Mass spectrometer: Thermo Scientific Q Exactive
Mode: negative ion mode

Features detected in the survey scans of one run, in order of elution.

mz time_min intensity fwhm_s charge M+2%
300.968 4.58 8.2e4 67 1 -
78.986 4.58 7.6e4 9 - -
159.009 4.60 8.2e4 65 - -
146.082 4.60 5.6e4 7 - -
182.988 4.60 3.8e4 64 - -
72.009 4.63 6.1e4 127 - -
155.947 4.63 6.0e4 67 - -
236.953 4.63 5.2e4 69 - -
313.931 4.65 5.8e4 40 - -
135.031 4.65 4.7e4 46 - -
112.040 4.65 4.1e4 103 - -
235.953 4.67 4.1e5 68 - -
95.010 4.70 1.1e5 30 - -
102.038 4.70 6.1e4 129 - -
100.022 4.72 5.9e4 126 - -
124.051 4.77 1.7e5 10 - -
94.951 4.77 1.1e5 15 - -
105.989 4.80 7.2e4 122 - -
188.905 4.82 4.5e4 74 - -
134.973 4.85 8.5e4 67 - -
278.000 4.85 8.5e4 68 - -
219.175 4.87 2.7e5 152 1 -
135.050 4.90 4.0e4 94 - -
205.062 4.92 1.5e5 9 - -
109.040 4.99 2.9e5 38 1 -
158.124 4.99 7.7e4 16 - -
136.040 5.02 1.5e5 18 - -
247.120 5.04 1.1e5 22 - -
221.104 5.04 1.1e5 74 - -
193.071 5.04 5.3e4 12 - -
215.837 5.07 1.0e5 55 - -
157.998 5.07 6.6e4 9 - -
212.068 5.07 5.6e4 87 - -
103.957 5.07 4.1e4 53 - -
209.045 5.09 1.5e5 47 - -
86.025 5.09 1.3e5 151 - -
95.010 5.12 1.1e5 24 - -
217.836 5.12 4.5e4 69 - -
335.125 5.17 1.4e5 25 1 -
110.025 5.17 1.2e5 16 - -
